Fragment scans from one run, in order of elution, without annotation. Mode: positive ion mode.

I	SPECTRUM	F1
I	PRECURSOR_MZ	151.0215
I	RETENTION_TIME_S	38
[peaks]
	68.9823 / 100
	110.0086 / 45
	82.0137 / 38
	86.9910 / 35
	128.0170 / 34
	66.0217 / 25
	96.9865 / 22
	69.9836 / 15
	70.9791 / 14
	67.0228 / 10
	98.9893 / 8
	112.0055 / 8
	87.9902 / 8
	111.0109 / 7
	100.0216 / 6
	146.0268 / 6
	130.0235 / 5
	102.0227 / 5
	146.0511 / 5
	68.0192 / 4
	129.0216 / 4

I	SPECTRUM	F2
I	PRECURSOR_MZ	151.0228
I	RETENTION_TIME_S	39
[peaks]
	68.9814 / 100
	110.0091 / 54
	66.0184 / 37
	86.9919 / 33
	82.0134 / 28
	128.0208 / 23
	69.9833 / 13
	70.9804 / 13
	111.0119 / 10
	67.0190 / 10
	96.9900 / 8
	112.0077 / 5
	130.0197 / 5
	88.9896 / 5
	83.0153 / 4
	129.0227 / 4
	87.9930 / 3
	124.0735 / 3

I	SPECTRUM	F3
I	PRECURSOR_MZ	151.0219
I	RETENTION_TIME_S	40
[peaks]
	68.9817 / 100
	110.0084 / 51
	128.0198 / 29
	66.0185 / 24
	86.9930 / 23
	82.0140 / 18
	96.9892 / 14
	69.9812 / 13
	70.9796 / 11
	111.0097 / 7
	112.0052 / 7
	130.0161 / 5
	105.0031 / 5
	88.9894 / 5
	87.9944 / 4
	100.0236 / 4
	84.0131 / 3
	129.0202 / 3
	67.0212 / 3

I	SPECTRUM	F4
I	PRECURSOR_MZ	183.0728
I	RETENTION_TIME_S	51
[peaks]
	69.0333 / 100
	83.0501 / 24
	85.0255 / 21
	124.9993 / 12
	99.0462 / 10
	81.0332 / 10
	61.0283 / 10
	119.0470 / 10
	73.0261 / 9
	87.0463 / 7
	70.0351 / 6
	136.0723 / 6
	77.0422 / 6
	91.0546 / 6
	73.0438 / 5
	86.0934 / 5
	95.0521 / 5
	98.9840 / 5
	103.0588 / 5
	57.0335 / 5
	129.0499 / 4
	65.0363 / 4

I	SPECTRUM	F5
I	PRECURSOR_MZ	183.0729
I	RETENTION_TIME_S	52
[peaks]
	69.0337 / 100
	85.0277 / 49
	83.0501 / 21
	91.0532 / 21
	73.0284 / 19
	99.0427 / 17
	81.0341 / 17
	95.0481 / 16
	111.0457 / 15
	86.0952 / 15
	71.0515 / 14
	124.9972 / 13
	87.0426 / 12
	136.0764 / 10
	119.0493 / 9
	98.9850 / 9
	79.0539 / 8
	109.0721 / 8
	65.0405 / 8
	103.0412 / 7
	123.1140 / 7
	107.0507 / 6

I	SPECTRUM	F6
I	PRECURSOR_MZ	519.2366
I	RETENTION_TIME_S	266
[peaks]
	207.1382 / 100
	208.1417 / 14
	95.0848 / 12
	225.1460 / 12
	189.1273 / 9
	149.0981 / 9
	123.0792 / 8
	113.0567 / 7
	162.1317 / 5
	165.1263 / 5

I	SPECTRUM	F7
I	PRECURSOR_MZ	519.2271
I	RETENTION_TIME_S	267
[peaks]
	207.1390 / 100
	225.1513 / 21
	149.0942 / 21
	189.1233 / 21
	208.1420 / 16
	95.0851 / 14
	113.0592 / 12
	163.1156 / 9
	161.1332 / 8
	135.1148 / 7
	123.0815 / 7
	369.1852 / 6
	165.1231 / 5
	107.0830 / 5

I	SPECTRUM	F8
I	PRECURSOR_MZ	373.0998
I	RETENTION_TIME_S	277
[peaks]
	105.0334 / 100
	179.0703 / 28
	106.0326 / 10
	141.0174 / 9
	123.0444 / 6
	180.0757 / 6
	197.0795 / 5
	176.1357 / 5

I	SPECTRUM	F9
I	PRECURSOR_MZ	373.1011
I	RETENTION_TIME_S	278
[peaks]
	105.0337 / 100
	106.0361 / 23
	179.0695 / 21
	141.0180 / 18
	197.0732 / 12
	180.0725 / 8
	197.1029 / 6
	159.0295 / 6
	73.0284 / 6
	128.0307 / 5

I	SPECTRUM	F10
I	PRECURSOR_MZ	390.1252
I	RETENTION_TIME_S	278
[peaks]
	105.0341 / 100
	179.0727 / 54
	197.0842 / 18
	106.0368 / 10
	141.0190 / 5
	159.0316 / 5
	198.0771 / 4
	180.0681 / 4
	123.0428 / 4
	285.1037 / 4

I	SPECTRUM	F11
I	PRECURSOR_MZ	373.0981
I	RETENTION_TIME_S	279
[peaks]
	105.0325 / 100
	179.0686 / 39
	197.0753 / 17
	106.0408 / 13
	141.0237 / 11
	77.0371 / 7
	123.0442 / 5
	180.1001 / 4
	208.1030 / 4
	107.0383 / 4

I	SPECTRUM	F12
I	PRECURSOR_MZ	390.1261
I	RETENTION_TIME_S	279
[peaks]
	105.0340 / 100
	179.0695 / 48
	197.0789 / 26
	141.0177 / 14
	77.0371 / 7
	106.0363 / 7
	85.0353 / 5
	123.0453 / 4
	180.0722 / 3

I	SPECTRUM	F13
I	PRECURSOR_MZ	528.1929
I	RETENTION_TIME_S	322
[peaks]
	131.0486 / 100
	183.0641 / 54
	132.0545 / 19
	147.0423 / 19
	97.0282 / 18
	313.1115 / 12
	165.0544 / 11
	331.0942 / 8
	148.0419 / 6
	177.0498 / 6
	149.0598 / 6
	489.0703 / 5

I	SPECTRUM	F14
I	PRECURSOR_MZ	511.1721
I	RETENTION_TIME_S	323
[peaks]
	147.0437 / 100
	131.0500 / 29
	148.0462 / 23
	309.1010 / 15
	183.0617 / 13
	165.0572 / 8
	291.0878 / 7
	121.0983 / 7
	95.0484 / 6
	167.1027 / 5
	69.0368 / 5
	180.0907 / 5
	310.1112 / 5
	313.1157 / 5

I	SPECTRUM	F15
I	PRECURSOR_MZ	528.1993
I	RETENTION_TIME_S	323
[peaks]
	131.0486 / 100
	183.0654 / 42
	147.0439 / 31
	132.0504 / 16
	165.0550 / 12
	313.1019 / 11
	97.0273 / 10
	331.1180 / 8
	314.1031 / 8
	119.0532 / 8
	147.0763 / 8
	149.0585 / 7
	309.0925 / 6
	184.0655 / 6
	137.0544 / 5
	309.1768 / 4

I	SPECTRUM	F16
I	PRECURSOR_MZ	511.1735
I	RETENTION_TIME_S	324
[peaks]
	147.0456 / 100
	148.0514 / 19
	131.0512 / 16
	309.0954 / 16
	165.0511 / 14
	291.0861 / 11
	313.1654 / 6
	183.0621 / 6
	127.0331 / 5
	313.1068 / 5
	121.1023 / 4
	167.1012 / 4
	71.0466 / 4
	169.1319 / 4

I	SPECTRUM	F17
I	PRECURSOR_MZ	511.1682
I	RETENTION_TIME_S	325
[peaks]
	147.0449 / 100
	309.0943 / 25
	148.0464 / 19
	131.0551 / 11
	165.0551 / 11
	291.0892 / 10
	129.0541 / 6
	310.1035 / 5
	71.0468 / 5
	183.0710 / 5
	85.0277 / 5
	69.0780 / 5
	313.1593 / 4
	330.1250 / 4
	184.0673 / 4
	327.1385 / 4
	167.0854 / 3
	169.1174 / 3

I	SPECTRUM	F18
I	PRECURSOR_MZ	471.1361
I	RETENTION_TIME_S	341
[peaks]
	163.0394 / 100
	85.0273 / 41
	71.0511 / 27
	129.0554 / 20
	164.0464 / 14
	325.0828 / 11
	147.0665 / 9
	181.0528 / 5
	127.0376 / 5
	148.0536 / 4
	83.0513 / 4
	191.0330 / 3
	193.1237 / 3

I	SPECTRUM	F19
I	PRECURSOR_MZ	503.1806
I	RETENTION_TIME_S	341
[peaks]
	137.0582 / 100
	311.1281 / 74
	175.0773 / 34
	161.0601 / 30
	279.1045 / 26
	323.1275 / 18
	291.0899 / 16
	187.0753 / 16
	312.1233 / 16
	67.0091 / 15
	138.0593 / 14
	162.0868 / 12
	199.0776 / 11
	292.0999 / 10
	85.0277 / 8
	251.1006 / 8
	280.1254 / 8
	261.0951 / 7
	203.0667 / 6
	165.0373 / 6
	176.0865 / 6
	219.1008 / 6

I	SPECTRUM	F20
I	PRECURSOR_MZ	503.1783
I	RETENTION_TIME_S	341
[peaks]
	137.0611 / 100
	311.1283 / 42
	161.0603 / 37
	175.0754 / 32
	279.1044 / 28
	312.1310 / 23
	323.1302 / 18
	187.0721 / 15
	138.0652 / 13
	251.1040 / 13
	291.1002 / 8
	324.1244 / 7
	176.0823 / 7
	105.0666 / 7
	280.0947 / 7
	199.0779 / 6
	292.1007 / 6
	179.0688 / 6
	225.0406 / 6
	200.0850 / 5
	97.0286 / 5

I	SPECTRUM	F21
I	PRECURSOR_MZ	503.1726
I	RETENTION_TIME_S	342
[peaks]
	137.0593 / 100
	311.1252 / 67
	175.0758 / 33
	279.0999 / 23
	323.1263 / 23
	161.0591 / 22
	187.0717 / 20
	138.0615 / 17
	312.1360 / 14
	199.0745 / 13
	85.0269 / 12
	291.1017 / 12
	311.1969 / 11
	280.1116 / 8
	251.1096 / 8
	293.1087 / 7
	145.0624 / 7
	324.1230 / 6
	323.3405 / 6
	176.0809 / 5
	147.0466 / 5

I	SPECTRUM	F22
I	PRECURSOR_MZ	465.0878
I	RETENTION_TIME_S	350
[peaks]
	303.0484 / 100
	85.0285 / 12
	304.0539 / 12
	287.0584 / 6
	127.0375 / 5
	305.0443 / 5
	97.0261 / 5
	69.0333 / 3
	320.1734 / 3

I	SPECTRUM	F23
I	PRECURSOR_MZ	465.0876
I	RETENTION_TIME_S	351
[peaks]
	303.0510 / 100
	304.0533 / 18
	145.0561 / 13
	85.0277 / 10
	303.1345 / 9
	305.0437 / 7
	287.0552 / 6
	127.0361 / 5
	97.0306 / 4
	301.0289 / 3

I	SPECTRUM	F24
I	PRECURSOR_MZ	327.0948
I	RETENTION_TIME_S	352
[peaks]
	163.0401 / 100
	164.0428 / 34
	147.0427 / 13
	145.0334 / 11
	117.0334 / 6
	165.0493 / 6
	97.0262 / 6
	135.0416 / 4
	181.0511 / 4
	70.0401 / 4
	148.0499 / 4
	99.0410 / 4

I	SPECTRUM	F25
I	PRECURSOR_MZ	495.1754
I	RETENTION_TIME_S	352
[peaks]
	147.0446 / 100
	148.0459 / 20
	309.0992 / 15
	291.0858 / 11
	165.0602 / 9
	131.0476 / 7
	333.0800 / 5
	292.0802 / 4
	85.0248 / 4
	458.1141 / 3
	475.2821 / 3

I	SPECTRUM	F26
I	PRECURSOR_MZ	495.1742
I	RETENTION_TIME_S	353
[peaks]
	147.0436 / 100
	148.0428 / 15
	309.0955 / 11
	291.0883 / 8
	131.0428 / 7
	165.0520 / 7
	333.0628 / 5
	169.0853 / 5
	495.1740 / 3

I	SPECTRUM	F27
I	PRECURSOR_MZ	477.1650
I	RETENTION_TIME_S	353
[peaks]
	163.0388 / 100
	325.0882 / 33
	147.0449 / 19
	164.0424 / 12
	181.0491 / 8
	205.0593 / 5
	307.0938 / 4
	308.0992 / 4
	326.0920 / 4
	179.1083 / 4
	166.0671 / 4
	165.0417 / 3
	317.0741 / 3
	107.0592 / 3

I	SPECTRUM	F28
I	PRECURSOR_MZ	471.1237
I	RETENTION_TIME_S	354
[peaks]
	163.0378 / 100
	71.0494 / 23
	85.0292 / 22
	129.0538 / 18
	325.0908 / 11
	164.0449 / 10
	147.0667 / 7
	145.0454 / 3
	97.0241 / 3

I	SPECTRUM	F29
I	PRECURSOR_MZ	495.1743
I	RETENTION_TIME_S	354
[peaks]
	147.0443 / 100
	309.0976 / 16
	148.0484 / 10
	165.0554 / 8
	291.1063 / 6
	333.0768 / 5
	101.0590 / 4
	131.0466 / 4
	151.0748 / 4
	95.0952 / 3
	310.0922 / 3
	81.0281 / 3

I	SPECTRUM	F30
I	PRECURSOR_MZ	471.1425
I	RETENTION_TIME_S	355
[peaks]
	163.0395 / 100
	85.0287 / 33
	71.0491 / 28
	129.0546 / 19
	164.0427 / 11
	325.0950 / 10
	147.0672 / 7
	87.0414 / 3

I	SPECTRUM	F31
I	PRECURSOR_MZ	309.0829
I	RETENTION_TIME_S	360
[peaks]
	147.0440 / 100
	163.0393 / 34
	119.0522 / 12
	145.0282 / 10
	148.0459 / 9
	81.0335 / 8
	135.0584 / 7
	91.0534 / 7
	165.0547 / 6
	149.0541 / 5

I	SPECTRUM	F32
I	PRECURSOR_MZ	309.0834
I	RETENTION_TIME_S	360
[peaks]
	147.0452 / 100
	163.0393 / 49
	81.0319 / 21
	85.0255 / 8
	148.0485 / 6
	147.1335 / 5
	119.0567 / 5

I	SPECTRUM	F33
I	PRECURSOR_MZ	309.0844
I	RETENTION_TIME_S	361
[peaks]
	147.0431 / 100
	148.0467 / 28
	163.0397 / 25
	119.0494 / 10
	81.0340 / 9
	65.0377 / 6
	135.0511 / 5

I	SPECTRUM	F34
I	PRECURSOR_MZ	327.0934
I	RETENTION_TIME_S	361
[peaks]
	163.0389 / 100
	147.0435 / 25
	164.0404 / 22
	145.0295 / 8
	117.0345 / 7
	97.0278 / 5
	135.0442 / 5
	165.0456 / 5
	148.0443 / 3
	136.0471 / 3

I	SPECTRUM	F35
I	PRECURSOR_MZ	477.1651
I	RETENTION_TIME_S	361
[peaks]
	163.0390 / 100
	325.0934 / 27
	147.0444 / 17
	317.0623 / 14
	164.0403 / 7
	97.0312 / 5
	326.0875 / 4
	151.0731 / 4

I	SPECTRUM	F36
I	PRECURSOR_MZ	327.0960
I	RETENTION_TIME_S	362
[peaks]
	163.0392 / 100
	164.0422 / 20
	147.0459 / 19
	97.0283 / 10
	145.0297 / 6
	165.0488 / 4
	81.0325 / 4
	135.0446 / 3

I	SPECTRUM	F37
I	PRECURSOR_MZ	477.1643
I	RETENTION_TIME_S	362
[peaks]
	163.0382 / 100
	147.0439 / 25
	325.0889 / 24
	317.0656 / 13
	164.0420 / 7
	326.0886 / 6
	165.0590 / 5
	97.0273 / 4
	169.0936 / 4

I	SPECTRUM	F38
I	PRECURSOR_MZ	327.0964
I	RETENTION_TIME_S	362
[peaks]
	163.0393 / 100
	147.0455 / 24
	164.0456 / 21
	145.0279 / 8
	97.0290 / 7
	135.0426 / 6
	148.0560 / 5
	85.0281 / 5
	149.0921 / 3
	117.0332 / 3
	81.0315 / 3
	181.0511 / 3

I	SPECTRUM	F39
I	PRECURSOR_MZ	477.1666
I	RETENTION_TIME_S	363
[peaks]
	163.0390 / 100
	317.0665 / 48
	147.0440 / 31
	325.0905 / 19
	164.0428 / 15
	318.0652 / 10
	309.0894 / 10
	165.0546 / 9
	131.0471 / 8
	148.0440 / 7
	163.1008 / 7
	307.0781 / 7
	103.0539 / 5
	147.1355 / 5
	90.0548 / 5
	315.0837 / 5
	97.0263 / 5
	325.1811 / 4
	221.0968 / 4

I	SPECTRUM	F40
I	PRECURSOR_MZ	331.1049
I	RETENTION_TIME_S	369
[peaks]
	131.0478 / 100
	103.0553 / 27
	137.0584 / 16
	81.0679 / 13
	77.0431 / 8
	135.1360 / 7
	149.0603 / 7
	79.0560 / 7
	132.0526 / 7
	121.0317 / 6
	184.0772 / 6
	135.0561 / 6
	165.0576 / 6
	143.0879 / 6
	109.0650 / 5
	161.1141 / 5
	147.0459 / 5
	82.0723 / 5

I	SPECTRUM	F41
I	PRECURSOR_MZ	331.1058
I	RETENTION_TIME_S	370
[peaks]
	131.0490 / 100
	103.0545 / 21
	81.0698 / 14
	109.0664 / 11
	132.0535 / 11
	137.0593 / 10
	91.0536 / 8
	149.0581 / 6
	77.0441 / 6
	148.1165 / 5
	183.1159 / 5
	135.0791 / 4
	147.0447 / 4
	79.0559 / 4
	192.0880 / 4
	165.0477 / 4
	192.9581 / 4
	195.1059 / 3
	107.0545 / 3
	131.1205 / 3

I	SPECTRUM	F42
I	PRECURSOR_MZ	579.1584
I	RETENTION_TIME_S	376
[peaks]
	273.0761 / 100
	271.0609 / 32
	85.0281 / 29
	129.0544 / 24
	71.0494 / 17
	433.1127 / 14
	147.0657 / 13
	274.0818 / 6
	272.0662 / 5
	383.1115 / 5
	315.0865 / 5
	435.1286 / 5
	434.1171 / 4

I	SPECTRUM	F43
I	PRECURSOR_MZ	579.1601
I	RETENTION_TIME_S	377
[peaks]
	273.0762 / 100
	271.0609 / 48
	85.0280 / 33
	129.0545 / 25
	433.1122 / 20
	71.0489 / 19
	147.0651 / 15
	272.0627 / 8
	274.0798 / 7
	434.1144 / 5
	383.1145 / 5
	435.1263 / 5
	315.0877 / 5
	339.0843 / 3
	263.0513 / 3

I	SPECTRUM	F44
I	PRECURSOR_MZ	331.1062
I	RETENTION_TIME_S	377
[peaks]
	131.0499 / 100
	103.0555 / 16
	137.0610 / 14
	81.0713 / 12
	132.0529 / 11
	109.0647 / 10
	91.0548 / 7
	147.0402 / 5
	79.0533 / 5
	163.0782 / 5
	119.0509 / 5
	165.0556 / 4
	95.0825 / 4

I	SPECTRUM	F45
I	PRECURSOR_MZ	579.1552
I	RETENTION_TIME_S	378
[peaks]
	273.0753 / 100
	271.0608 / 69
	85.0278 / 36
	433.1136 / 26
	129.0540 / 26
	71.0490 / 17
	147.0640 / 15
	272.0657 / 9
	274.0787 / 8
	435.1272 / 7
	383.1125 / 5
	315.0865 / 5
	434.1188 / 5
	281.0667 / 4
	195.0293 / 4

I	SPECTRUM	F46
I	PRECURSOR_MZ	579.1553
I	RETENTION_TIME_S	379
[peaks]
	271.0596 / 100
	273.0754 / 70
	433.1106 / 40
	129.0545 / 20
	272.0630 / 19
	71.0489 / 19
	85.0291 / 19
	147.0662 / 14
	434.1146 / 11
	274.0791 / 6
	315.0781 / 5
	435.1303 / 5
	383.1094 / 4

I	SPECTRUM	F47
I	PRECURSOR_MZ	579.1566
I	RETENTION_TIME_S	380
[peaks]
	271.0606 / 100
	433.1116 / 37
	273.0742 / 32
	272.0634 / 17
	85.0283 / 13
	129.0563 / 12
	434.1205 / 9
	71.0481 / 9
	147.0662 / 6
	274.0826 / 3

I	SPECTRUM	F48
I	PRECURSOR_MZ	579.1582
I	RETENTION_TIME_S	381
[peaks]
	271.0602 / 100
	433.1136 / 49
	273.0741 / 17
	272.0653 / 15
	434.1169 / 12
	85.0286 / 12
	129.0545 / 10
	71.0488 / 6
	147.0658 / 4

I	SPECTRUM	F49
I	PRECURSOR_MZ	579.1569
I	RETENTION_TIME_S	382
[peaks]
	271.0601 / 100
	433.1127 / 45
	272.0641 / 18
	434.1161 / 11
	273.0761 / 10
	129.0538 / 7
	85.0281 / 7
	71.0492 / 6

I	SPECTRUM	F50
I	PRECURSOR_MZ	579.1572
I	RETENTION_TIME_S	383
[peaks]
	271.0610 / 100
	433.1148 / 37
	272.0637 / 17
	273.0735 / 10
	434.1168 / 9
	85.0294 / 8
	129.0550 / 6
	71.0496 / 5
	147.0661 / 4

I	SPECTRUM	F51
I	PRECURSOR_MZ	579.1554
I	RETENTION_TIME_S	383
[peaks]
	271.0608 / 100
	433.1137 / 39
	272.0636 / 17
	273.0742 / 16
	434.1143 / 11
	129.0547 / 8
	85.0281 / 8
	71.0484 / 7
	147.0621 / 3

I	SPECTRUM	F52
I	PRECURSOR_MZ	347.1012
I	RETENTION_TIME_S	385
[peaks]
	131.0507 / 100
	163.0391 / 23
	135.0459 / 14
	79.0542 / 13
	132.0532 / 12
	103.0567 / 11
	107.0458 / 8
	209.1365 / 7
	149.0695 / 6
	151.1347 / 4
	181.0537 / 4
	181.0983 / 4
	187.1446 / 3
	133.0979 / 3
	153.0551 / 3
	332.1883 / 3
	339.1602 / 3

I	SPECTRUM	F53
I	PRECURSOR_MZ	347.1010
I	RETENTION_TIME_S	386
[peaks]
	131.0494 / 100
	163.0392 / 15
	135.0456 / 12
	103.0548 / 11
	107.0511 / 9
	132.0515 / 8
	164.0473 / 7
	79.0552 / 6
	77.0386 / 6
	153.0568 / 5
	149.0552 / 3

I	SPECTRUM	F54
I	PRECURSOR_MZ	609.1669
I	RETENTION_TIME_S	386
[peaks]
	301.0700 / 100
	463.1246 / 57
	302.0746 / 16
	464.1349 / 14
	303.0896 / 10
	129.0551 / 9
	85.0291 / 6
	609.1650 / 5
	465.1129 / 4

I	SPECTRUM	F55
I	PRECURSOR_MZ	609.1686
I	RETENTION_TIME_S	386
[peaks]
	301.0718 / 100
	463.1261 / 58
	464.1277 / 17
	303.0872 / 13
	302.0750 / 12
	465.1241 / 5
	85.0290 / 4
	71.0506 / 4
	129.0555 / 4
	147.0458 / 3

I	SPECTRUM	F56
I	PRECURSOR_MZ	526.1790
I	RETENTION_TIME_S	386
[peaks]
	131.0494 / 100
	135.0462 / 28
	181.0495 / 27
	163.0401 / 25
	132.0523 / 15
	347.1149 / 8
	329.1024 / 5
	311.0903 / 5
	103.0549 / 5
	153.0546 / 5
	164.0433 / 4
	145.0569 / 4
	199.0587 / 4
	312.0929 / 3
	107.0504 / 3

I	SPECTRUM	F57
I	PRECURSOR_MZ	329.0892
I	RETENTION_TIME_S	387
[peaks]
	131.0496 / 100
	103.0526 / 16
	132.0536 / 11
	135.0489 / 9
	181.0467 / 8
	79.0538 / 6
	163.0411 / 5
	77.0395 / 3
	164.0449 / 3

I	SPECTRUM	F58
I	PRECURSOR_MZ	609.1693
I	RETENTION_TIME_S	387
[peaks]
	301.0704 / 100
	463.1255 / 46
	302.0770 / 15
	464.1257 / 13
	303.0777 / 8
	85.0301 / 6
	71.0492 / 6
	465.1312 / 5
	129.0545 / 5
	147.0614 / 4
	303.1192 / 3
	609.1758 / 3

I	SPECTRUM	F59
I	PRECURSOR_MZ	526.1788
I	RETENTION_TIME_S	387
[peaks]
	131.0483 / 100
	181.0490 / 30
	163.0388 / 28
	135.0445 / 21
	132.0549 / 9
	347.1078 / 6
	311.0886 / 5
	136.0455 / 5
	182.0475 / 5
	103.0538 / 4
	329.1021 / 4
	149.0572 / 4
	79.0539 / 4
	107.0474 / 3

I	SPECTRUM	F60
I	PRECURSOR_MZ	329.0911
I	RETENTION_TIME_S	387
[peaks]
	131.0487 / 100
	135.0445 / 20
	103.0551 / 15
	132.0556 / 11
	163.0348 / 6
	163.0593 / 6
	181.0514 / 5
	107.0496 / 5
	79.0558 / 3

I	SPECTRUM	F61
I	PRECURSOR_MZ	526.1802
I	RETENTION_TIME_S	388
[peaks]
	131.0495 / 100
	135.0452 / 28
	163.0403 / 20
	181.0539 / 16
	132.0538 / 9
	347.1093 / 7
	182.0508 / 6
	311.0960 / 4
	199.0613 / 4
	153.0602 / 4
	107.0494 / 4
	312.0959 / 4
	177.0535 / 3
	164.0416 / 3

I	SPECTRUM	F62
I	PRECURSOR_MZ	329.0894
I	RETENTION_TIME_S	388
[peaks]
	131.0494 / 100
	132.0534 / 17
	135.0431 / 14
	103.0563 / 12
	107.0543 / 11
	163.0405 / 7
	79.0534 / 5
	181.0490 / 4
	95.0470 / 3

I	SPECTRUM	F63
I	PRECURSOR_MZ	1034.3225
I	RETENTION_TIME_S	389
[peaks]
	526.1884 / 100
	329.1040 / 67
	347.1133 / 60
	509.1669 / 29
	348.1270 / 24
	510.1444 / 15
	330.1027 / 13
	527.2040 / 13
	181.0552 / 10
	163.0361 / 10
	349.1077 / 10
	199.0581 / 9
	510.2299 / 8
	528.1912 / 8
	331.1173 / 8
	135.0461 / 7
	473.1345 / 6
	311.0950 / 5
	491.1612 / 5

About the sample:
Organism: Eremophila succinea
Mass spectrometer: micrOTOF-Q II
Setting: eremean
Material: leaf extract
Phylogenetic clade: h
Study: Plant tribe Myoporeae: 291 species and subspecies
